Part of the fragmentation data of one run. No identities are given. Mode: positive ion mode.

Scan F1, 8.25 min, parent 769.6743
ProductMz	I(rel) %
118.9970	1
121.0130	1
151.0226	2
164.9876	7
169.0346	2
179.0012	13
179.9985	2
180.9801	13
181.9878	1
182.9965	4
194.9966	19
195.9949	4
196.9756	6
197.0114	25
198.0086	3
198.9916	19
199.9901	2
200.9960	2
210.9915	9
213.0066	26
214.0080	3
214.9867	16
215.9890	2
216.9898	3
223.0308	1
229.0023	22
230.0025	4
231.0123	4
232.9959	4
247.0135	6
248.0130	1
249.0074	1
281.0997	2
435.2808	2
449.2908	1
769.6751	100

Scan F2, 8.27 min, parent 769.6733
ProductMz	I(rel) %
151.0277	1
164.9856	3
165.9863	2
178.9661	1
179.0012	10
180.0014	2
180.9810	8
181.9787	2
182.9718	1
182.9968	4
194.9955	14
195.9962	1
196.9756	7
197.0119	23
198.0118	2
198.9915	13
199.9921	3
201.0066	1
210.9919	9
211.9905	2
213.0066	25
214.0073	4
214.9857	13
215.0244	1
215.9836	3
216.9994	2
229.0013	20
229.9995	3
231.0130	3
232.9960	4
247.0114	5
248.0144	1
267.0874	2
281.1051	2
435.2733	2
769.6754	100

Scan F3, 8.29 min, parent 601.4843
ProductMz	I(rel) %
81.0299	4
89.0589	5
137.0087	4
164.9866	12
169.1339	4
171.0213	4
179.0002	12
180.9780	8
182.9968	8
195.0008	11
195.9952	4
196.9785	6
197.0103	14
197.0348	3
198.9933	20
199.9887	5
210.9949	8
213.0072	23
214.0046	4
214.9863	14
215.0184	3
229.0016	17
229.9946	5
230.1138	4
231.0065	6
232.9957	4
233.9939	9
247.0101	6
267.0891	10
281.1045	7
283.0863	6
314.8958	3
453.2784	4
581.3340	3
599.8572	3
601.4875	100

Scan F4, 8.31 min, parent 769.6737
ProductMz	I(rel) %
151.0227	2
164.9859	8
169.0345	2
176.9812	1
178.9997	13
180.0034	3
180.9804	9
181.9791	2
182.9959	4
194.9973	24
195.9963	6
196.9758	9
197.0107	28
197.9769	2
198.0128	4
198.9897	14
199.9891	2
210.9908	13
211.9912	4
213.0071	30
214.0092	7
214.9859	18
215.9859	3
216.9946	3
229.0016	30
230.0011	5
231.0141	6
232.0172	2
232.9985	5
247.0122	10
451.2766	1
769.6741	100

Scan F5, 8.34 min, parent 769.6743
ProductMz	I(rel) %
164.9848	10
169.0377	2
176.9866	3
178.9645	2
179.0011	17
180.0004	3
180.9803	17
181.9791	2
182.9935	7
194.9959	30
195.9992	2
196.9760	10
197.0102	37
197.9752	2
198.0117	10
198.9911	21
199.9928	4
200.9869	3
210.9910	17
211.9904	2
212.9685	2
213.0063	38
214.0064	7
214.9854	29
215.9842	5
217.0005	5
229.0017	32
230.0004	10
231.0146	6
232.9978	6
247.0120	16
248.0133	3
267.0909	2
281.1082	3
449.2951	2
769.6727	100

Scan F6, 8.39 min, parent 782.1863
ProductMz	I(rel) %
167.0571	5
223.0605	6
224.0617	6
225.0421	13
225.0673	8
227.0403	6
267.9960	3
268.9800	4
281.0577	3
283.0292	5
285.0144	9
286.0100	7
287.0091	6
297.0811	5
298.0798	5
299.0616	15
300.0610	12
301.0621	12
355.0676	7
356.0723	7
357.0723	8
358.0730	4
360.0403	7
361.0420	4
371.1019	15
372.1076	12
373.0986	15
374.0985	6
375.0873	4
430.0922	6
431.0844	4
432.0917	5
446.1261	5
447.1199	8
506.1061	5
782.1892	100

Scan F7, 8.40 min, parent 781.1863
ProductMz	I(rel) %
167.0557	8
223.0627	19
224.0649	9
225.0384	13
226.0473	11
267.9972	10
284.0317	9
285.0091	16
286.0114	14
297.0840	10
299.0624	16
299.1003	4
300.0580	22
301.0662	9
345.9786	5
355.0692	11
356.0716	9
359.0275	6
360.0279	8
361.0205	6
362.0110	4
371.1013	35
372.0956	15
373.0967	28
374.0993	5
375.0828	5
429.0907	5
430.0904	8
431.0926	6
445.1209	14
446.1147	6
447.1192	11
448.1131	4
505.1046	5
779.5016	5
781.1909	100

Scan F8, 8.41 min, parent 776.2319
ProductMz	I(rel) %
167.0541	14
180.9995	20
181.9774	11
181.9949	14
196.9980	15
198.9944	16
200.0116	15
207.0306	31
211.9932	14
215.0094	12
216.0000	12
223.0622	49
225.0411	43
230.9974	24
266.9995	22
281.0530	14
283.0210	16
285.0078	37
286.0039	15
297.0819	28
299.0598	69
300.0629	27
301.0628	23
355.0717	47
356.0729	20
357.0666	12
359.0268	37
371.1008	78
372.1009	38
429.0821	31
430.0865	15
445.1172	24
446.1232	17
447.1226	13
772.6749	100
773.6825	39

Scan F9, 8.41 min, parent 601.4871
ProductMz	I(rel) %
152.0230	3
164.9806	6
177.1126	3
179.0000	13
180.0066	6
180.9794	26
182.9948	3
191.0147	4
194.9938	20
196.9749	6
197.0135	23
197.9763	4
198.9966	10
200.9867	6
210.9965	4
213.0066	17
214.0122	3
214.9901	20
216.9961	4
219.0359	3
223.0356	4
223.1409	4
229.0022	27
231.0002	7
233.0139	5
247.0089	7
257.1199	3
267.0952	4
283.0973	4
313.0157	4
333.2844	3
352.1776	3
367.1559	4
581.7637	3
592.2578	3
601.4910	100

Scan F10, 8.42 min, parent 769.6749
ProductMz	I(rel) %
151.0213	2
162.9716	2
164.9845	8
166.9853	1
169.0381	2
176.9857	2
179.0007	14
180.0013	3
180.9809	12
181.9785	2
182.9950	4
194.9954	19
195.9949	3
196.9744	7
197.0109	29
197.9744	2
198.0112	6
198.9905	17
199.9910	3
210.9909	9
213.0063	27
214.0046	8
214.9858	17
215.9857	3
216.9999	4
229.0018	25
230.0025	6
231.0006	3
232.9954	6
247.0113	10
249.0064	1
267.0915	2
282.1093	1
283.0846	1
449.2915	2
769.6745	100

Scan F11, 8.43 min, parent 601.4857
ProductMz	I(rel) %
137.0243	5
151.0090	5
164.9848	8
165.9846	11
179.0008	21
180.9909	12
182.9934	9
194.9962	28
195.9972	7
196.9753	16
197.0096	42
198.0080	6
198.9879	24
199.0116	8
201.0012	6
205.9940	5
210.9891	19
213.0064	46
214.9591	5
214.9894	18
217.0042	17
229.0004	39
230.0088	8
230.9756	6
230.9942	9
231.0181	5
232.9965	7
247.0117	18
281.1020	5
299.0804	5
316.2996	5
351.1848	6
465.2275	6
509.7619	5
557.5037	7
601.4888	100

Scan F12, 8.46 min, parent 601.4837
ProductMz	I(rel) %
151.0227	4
164.9852	9
169.0331	4
176.9824	3
178.9970	10
180.0021	6
180.9801	15
181.0044	3
182.9419	5
182.9990	3
194.9938	18
196.9739	3
197.0109	13
198.0079	3
198.9910	7
199.0199	3
211.9919	5
213.0063	27
214.0091	9
214.9865	14
215.9862	7
217.0058	9
229.0010	17
230.0033	4
231.0115	4
247.0126	8
248.0037	4
281.0994	12
285.1143	3
343.1794	3
351.1924	5
535.3289	3
556.9941	3
599.5025	3
599.5804	4
601.4842	100

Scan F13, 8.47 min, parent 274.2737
ProductMz	I(rel) %
84.0436	12
84.0899	10
133.0992	9
159.0949	5
173.0734	6
200.1091	6
203.1076	4
228.1069	5
232.1530	8
248.0975	5
254.0103	9
256.2536	5
258.1334	4
274.2762	100

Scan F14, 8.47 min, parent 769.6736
ProductMz	I(rel) %
135.0291	1
151.0250	2
164.9849	8
165.9838	2
169.0329	3
179.0003	20
179.9996	5
180.9805	13
182.9963	7
194.9958	23
195.9951	4
196.9736	12
197.0113	30
197.9761	2
198.0097	6
198.9907	21
199.9865	3
200.9847	2
210.9928	12
211.9876	2
213.0066	36
214.0061	5
214.9855	19
215.9883	3
216.9989	4
218.0039	2
229.0009	35
230.0018	6
231.0137	5
232.9981	7
247.0122	11
248.9917	2
267.0898	3
281.1059	3
435.2704	2
769.6730	100

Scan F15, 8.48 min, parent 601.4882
ProductMz	I(rel) %
136.0781	3
140.0047	3
151.0178	3
160.9701	3
162.9859	3
164.9869	3
179.0040	3
180.9809	5
182.9966	4
195.0048	7
196.9757	9
197.0105	19
198.9884	11
199.9823	4
210.9930	5
213.0084	19
214.0032	4
214.9840	13
215.9873	7
216.9994	5
221.0318	2
229.0013	21
230.0023	5
231.0128	8
233.0019	4
234.0007	3
247.0125	8
249.0078	4
281.1050	6
283.0841	3
344.8602	4
411.8947	3
435.2802	4
449.2836	3
520.3846	3
601.4828	100

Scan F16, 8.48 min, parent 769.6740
ProductMz	I(rel) %
164.9850	10
165.9846	3
179.0004	20
180.0007	4
180.9805	14
181.9805	3
182.9946	8
194.9953	30
195.9959	7
196.9751	13
197.0113	42
198.0129	8
198.9917	22
199.9928	3
200.9837	2
210.9901	18
211.9914	3
213.0060	47
214.0081	8
214.9863	26
215.0228	3
215.9810	2
217.0020	6
223.0283	3
229.0017	42
230.0021	6
231.0029	6
232.9973	8
247.0121	12
248.0124	3
249.0122	2
281.1036	2
769.6738	100

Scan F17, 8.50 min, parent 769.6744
ProductMz	I(rel) %
151.0246	2
164.9845	10
165.9858	2
169.0350	2
171.0125	2
176.9867	2
179.0003	19
179.9983	5
180.9797	14
181.9793	3
182.9969	6
183.9951	3
194.9959	29
195.9951	5
196.9748	11
197.0107	34
197.9746	2
198.0102	6
198.9908	23
199.9908	3
200.9894	2
210.9912	15
211.9899	3
213.0062	41
214.0049	7
214.9863	19
215.0214	2
215.9874	2
216.9985	4
229.0022	41
230.0017	5
231.0048	5
232.9946	7
247.0122	13
248.0166	2
769.6746	100

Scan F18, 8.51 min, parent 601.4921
ProductMz	I(rel) %
121.1019	3
135.0280	6
137.0041	3
164.9870	11
165.9918	3
166.9763	6
175.1340	3
179.0033	12
180.9809	10
185.0410	3
194.9963	18
195.9922	4
196.9796	9
197.0110	27
198.0321	3
198.9843	14
210.9905	10
211.9902	7
213.0046	27
213.9689	3
214.9882	15
215.1444	4
215.9904	5
217.0020	7
229.0026	29
229.1551	5
230.9905	4
232.9965	9
233.9984	4
247.0170	8
281.1089	7
302.0990	3
315.1319	3
322.1353	5
582.3757	3
601.4839	100

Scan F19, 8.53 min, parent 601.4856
ProductMz	I(rel) %
118.9932	3
137.0110	2
142.0526	3
166.9807	3
169.0399	3
178.9985	15
180.9806	12
182.9693	7
182.9969	7
194.9942	13
196.9718	4
197.0094	11
198.0155	7
198.9719	4
198.9920	3
199.9866	4
210.9914	7
213.0057	21
214.9820	8
215.9930	3
217.0051	4
218.0168	3
226.2634	3
229.0014	18
230.9955	3
231.0167	3
231.9999	3
232.9907	3
247.0126	14
281.1070	13
435.2857	3
449.3083	3
483.2307	5
489.2081	3
519.9962	3
601.4868	100

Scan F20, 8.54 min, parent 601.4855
ProductMz	I(rel) %
93.0337	3
137.0075	4
164.9864	5
178.9639	5
179.0033	4
194.9959	12
195.9985	9
196.9760	11
197.0108	35
198.0073	9
198.9898	10
199.9861	3
200.0049	3
210.9898	9
213.0065	21
214.0092	5
214.9923	10
216.0082	3
226.1579	5
229.0008	13
231.0159	7
233.9963	3
241.1206	3
247.0100	8
248.0158	2
250.0278	3
267.0877	8
281.1013	3
283.0854	8
288.1957	4
300.1890	3
303.2230	3
449.2834	2
505.2496	2
545.8580	3
601.4881	100

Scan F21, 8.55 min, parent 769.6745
ProductMz	I(rel) %
151.0253	2
164.9857	10
171.0155	2
178.9634	2
179.0007	17
179.9998	3
180.9800	17
181.9792	2
182.9953	7
194.9957	31
195.9964	7
196.9747	15
197.0117	40
197.9755	2
198.0114	7
198.9905	22
199.9887	4
200.9885	2
210.9906	14
211.9913	2
213.0057	40
214.0076	8
214.9853	21
215.9864	4
216.9997	5
229.0021	34
230.0002	7
231.0079	5
232.9982	7
247.0115	12
248.0130	2
281.1051	2
283.0801	2
769.6730	100

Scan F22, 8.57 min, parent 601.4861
ProductMz	I(rel) %
89.0531	5
119.0000	5
152.9547	4
164.9839	19
176.9849	7
177.9901	5
179.0028	17
179.9986	5
180.9755	9
182.9973	12
194.9628	5
194.9960	42
195.9969	10
196.9736	10
197.0120	20
198.9844	6
200.9931	6
203.1065	5
209.0831	5
210.9912	17
213.0067	32
214.0076	9
214.9833	11
216.9884	9
229.0024	20
229.9952	6
231.0163	8
234.9610	7
247.0127	17
255.0517	4
267.1005	5
281.1070	5
476.1745	5
489.2361	6
542.2977	5
601.4842	100

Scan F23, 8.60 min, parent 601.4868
ProductMz	I(rel) %
135.0280	3
135.1005	3
169.0313	3
171.0106	3
179.0006	7
180.9796	11
194.9947	23
195.9975	6
196.9773	10
197.0120	31
198.9906	13
199.9920	4
200.9879	6
203.0465	3
209.0075	3
210.9928	14
211.9938	3
213.0056	29
213.9744	3
214.0066	6
214.9893	11
216.9846	3
229.0000	26
229.9953	5
231.0149	10
233.0012	7
235.0395	3
247.1345	3
267.0884	10
268.0921	3
281.1004	7
286.1045	3
352.2343	3
390.2132	3
519.3943	4
601.4869	100

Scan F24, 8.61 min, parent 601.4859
ProductMz	I(rel) %
121.0142	4
127.0394	4
136.0803	4
151.0222	10
164.9869	11
169.0383	7
179.0042	5
180.9820	9
181.0491	4
182.9763	8
194.9952	14
196.9831	9
197.0123	34
198.0111	11
198.9883	15
199.9896	6
210.9898	6
212.0267	3
213.0062	21
214.9853	29
217.0041	5
229.0016	29
229.9975	7
230.9959	4
238.0049	3
247.0115	13
248.0062	4
252.9778	4
267.1053	4
281.1031	4
283.0807	4
299.0991	3
351.1778	3
489.2340	5
521.3270	3
601.4868	100

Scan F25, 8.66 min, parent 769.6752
ProductMz	I(rel) %
151.0236	3
164.9845	8
165.9904	2
169.0350	2
179.0008	18
180.0020	4
180.9801	14
181.9805	2
182.9947	6
194.9953	30
195.9955	5
196.9757	14
197.0111	35
197.9751	2
198.0127	8
198.9919	15
199.9929	4
210.9906	12
211.9915	2
213.0066	40
214.0065	8
214.9865	21
215.9876	3
217.0018	5
229.0017	36
230.0011	5
231.0138	6
232.0206	2
232.9961	7
247.0130	9
248.0138	2
267.0894	2
281.1062	2
435.2790	2
769.6741	100

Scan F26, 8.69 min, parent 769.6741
ProductMz	I(rel) %
164.9842	9
165.9865	2
169.0351	2
179.0002	19
180.0034	3
180.9800	11
181.9812	3
182.9946	6
194.9962	27
195.9949	4
196.9759	11
197.0110	38
197.9735	2
198.0132	6
198.9907	20
199.9910	3
200.9885	3
210.9900	17
211.9897	3
213.0068	37
214.0081	7
214.9866	22
215.9877	4
216.9981	4
229.0014	30
230.0012	6
231.0037	4
232.9965	7
233.9946	2
247.0135	10
248.0087	2
267.0922	2
281.1055	2
769.6741	100

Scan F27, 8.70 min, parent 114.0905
ProductMz	I(rel) %
79.0519	6
92.9524	3
99.0047	17
111.0145	6
114.0913	100

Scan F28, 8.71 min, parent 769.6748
ProductMz	I(rel) %
151.0237	2
164.9844	7
169.0350	2
171.0148	1
179.0009	16
180.0014	3
180.9799	11
181.9796	2
182.9949	4
194.9955	23
195.9957	4
196.9743	8
197.0110	28
198.0110	3
198.9917	18
199.9867	3
200.9885	2
210.9908	9
211.9912	2
213.0063	30
214.0055	5
214.9872	15
215.9848	2
216.9969	3
229.0007	26
230.0017	6
231.0038	4
232.0146	1
232.9963	6
247.0118	8
249.0064	1
267.0892	2
281.1064	1
435.2792	1
449.2933	1
769.6752	100

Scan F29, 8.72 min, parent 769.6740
ProductMz	I(rel) %
151.0223	2
164.9848	11
165.9831	2
178.9632	3
178.9998	22
180.0009	6
180.9810	14
181.9748	2
182.9958	6
194.9955	32
195.9980	6
196.9764	8
197.0115	44
198.0101	7
198.9917	28
199.9907	5
200.9846	2
210.9901	12
211.9945	2
213.0068	42
214.0068	10
214.9860	25
215.9857	4
217.0012	4
223.0270	2
229.0016	47
230.0009	8
231.0131	6
232.9955	9
233.9959	2
234.9963	2
247.0126	13
267.0908	3
281.1053	2
769.6738	100

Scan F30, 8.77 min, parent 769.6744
ProductMz	I(rel) %
164.9858	15
165.9846	3
169.0361	3
171.0119	2
178.9650	3
179.0005	27
180.0012	5
180.9798	23
181.9793	4
182.9941	7
183.9948	2
194.9962	39
195.9975	7
196.9761	16
197.0115	56
198.0116	14
198.9910	29
199.9915	6
200.9881	3
210.9914	20
211.9902	3
213.0063	55
214.0059	11
214.9854	33
215.9919	3
217.0016	7
223.0257	2
229.0015	51
230.0012	6
231.0161	7
232.9968	8
237.0423	3
247.0128	16
248.0140	5
267.0891	2
769.6746	100

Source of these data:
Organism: Escherichia coli
Instrument: maXis 4G
Material: culture supernatant
Extract: solid-phase extraction, methanol eluate
Medium: tryptic soy broth
Dataset: AMG Bloom Attack
